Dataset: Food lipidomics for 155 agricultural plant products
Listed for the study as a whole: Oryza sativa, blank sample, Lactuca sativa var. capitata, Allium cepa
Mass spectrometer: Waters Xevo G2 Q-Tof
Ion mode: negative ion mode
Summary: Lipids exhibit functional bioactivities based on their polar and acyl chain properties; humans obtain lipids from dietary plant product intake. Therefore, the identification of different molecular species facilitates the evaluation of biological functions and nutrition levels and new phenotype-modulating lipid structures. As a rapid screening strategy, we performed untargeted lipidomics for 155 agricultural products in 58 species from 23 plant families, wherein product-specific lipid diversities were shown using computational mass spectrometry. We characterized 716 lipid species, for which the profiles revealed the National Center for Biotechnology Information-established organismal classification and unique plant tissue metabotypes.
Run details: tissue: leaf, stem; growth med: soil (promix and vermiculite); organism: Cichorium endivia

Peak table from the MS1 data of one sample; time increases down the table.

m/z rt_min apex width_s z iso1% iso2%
972.537 5.11 8.9e2 2 - - -
693.444 5.12 7.6e2 7 - - -
988.511 5.12 8.4e2 1 - - -
533.460 5.12 1.5e3 3 1 48 -
671.459 5.12 7.6e2 4 1 39 -
180.840 5.13 1.4e3 9 - - -
176.844 5.13 1.3e3 12 - - -
858.639 5.13 7.7e2 4 - - -
883.535 5.14 1.5e3 4 1 55 -
609.556 5.14 1.9e3 2 1 46 12
715.583 5.15 8.0e3 3 1 29 -
688.564 5.15 6.1e3 3 1 53 47
716.585 5.15 3.8e3 4 - - -
178.843 5.15 2.3e3 14 - - -
750.557 5.15 1.2e3 2 1 51 -
859.646 5.15 7.5e2 7 - - -
698.592 5.16 8.5e3 5 1 50 12
652.586 5.16 6.8e3 5 1 37 6
812.569 5.16 4.7e3 4 1 44 20
1545.114 5.19 3.1e3 6 1 117 -
395.391 5.19 1.7e3 6 - - -
977.542 5.19 9.8e2 7 1 56 -
1287.922 5.20 2.7e3 6 - - -
955.528 5.20 2.6e3 12 - - -
1289.924 5.20 1.9e3 3 - - -
975.550 5.20 1.1e3 6 - - -
937.530 5.22 4.8e5 6 1 73 41
951.545 5.22 1.2e4 7 1 84 44
937.772 5.22 3.3e3 6 - - -
989.499 5.22 2.2e3 9 1 74 -
927.502 5.22 2.0e3 9 1 68 72
1423.968 5.22 8.8e2 5 - - -
938.695 5.24 5.7e3 9 - - -
954.530 5.26 4.3e3 12 - - -
937.693 5.26 3.9e3 11 - - -
991.525 5.26 9.1e2 9 - - -
888.674 5.28 7.3e3 7 1 53 18
842.672 5.28 3.3e3 7 1 46 15
1051.501 5.28 2.4e3 13 1 86 65
956.520 5.28 1.7e3 11 1 30 -
1051.512 5.31 2.6e3 12 1 77 58
976.553 5.31 2.2e3 8 1 76 -
987.554 5.31 9.9e2 11 1 92 -
975.559 5.33 1.8e3 7 - - -
878.644 5.33 1.3e3 10 - - -
905.661 5.33 1.0e3 8 1 61 -
879.643 5.34 1.8e3 5 - - -
997.554 5.36 6.9e3 5 1 73 47
880.645 5.36 2.0e3 5 - - -
815.591 5.37 1.1e3 5 1 41 -
671.471 5.37 7.5e2 3 - - -
655.601 5.38 9.1e2 3 1 19 -
717.600 5.38 2.8e3 4 1 47 17
692.577 5.38 1.4e3 4 1 24 -
700.606 5.39 3.3e3 6 - - -
654.606 5.39 1.8e3 2 - - -
535.473 5.39 2.9e3 6 1 42 10
814.584 5.39 1.6e3 6 - - -
707.509 5.39 1.2e3 5 1 43 -
491.483 5.39 1.1e3 8 1 40 -
924.641 5.39 8.3e2 3 1 65 -
872.683 5.39 3.3e3 3 1 55 20
690.581 5.39 2.7e3 5 1 46 -
486.469 5.39 2.7e3 8 - - -
176.844 5.39 1.6e3 15 - - -
862.657 5.39 1.5e3 4 1 67 -
158.977 5.39 7.6e2 3 - - -
701.608 5.40 1.4e3 5 - - -
684.602 5.40 9.2e2 3 - - -
699.589 5.40 3.6e3 4 - - -
178.842 5.40 3.0e3 12 - - -
696.464 5.40 1.1e3 2 - - -
672.570 5.41 3.0e3 4 1 42 41
707.516 5.41 8.2e2 10 - - -
682.599 5.42 7.5e3 5 1 57 -
826.587 5.42 2.2e3 5 1 61 32
796.581 5.42 1.8e3 6 1 62 -
636.587 5.42 1.2e3 2 - - -
671.464 5.42 8.8e2 10 - - -
729.600 5.43 5.0e3 5 1 36 12
666.605 5.43 4.2e3 5 1 41 -
704.583 5.43 2.9e3 5 - - -
734.561 5.43 7.5e2 6 - - -
712.609 5.44 6.2e3 5 1 54 11
702.581 5.44 4.8e3 5 - - -
764.572 5.44 1.3e3 5 - - -
795.595 5.44 7.6e2 9 - - -
487.463 5.45 1.1e3 4 1 19 -
868.619 5.46 8.4e2 3 - - -
811.623 5.46 2.2e3 5 1 51 23
1077.726 5.46 1.0e3 4 - - -
893.654 5.47 1.5e3 11 1 66 -
158.974 5.47 9.4e2 4 - - -
867.642 5.48 1.4e3 6 - - -
559.473 5.49 1.4e4 5 1 43 5
902.695 5.49 1.8e3 4 1 54 -
856.694 5.49 8.6e2 4 - - -
999.551 5.49 8.5e2 6 1 39 -
892.661 5.51 1.2e3 5 - - -
798.601 5.52 2.9e3 12 1 49 -
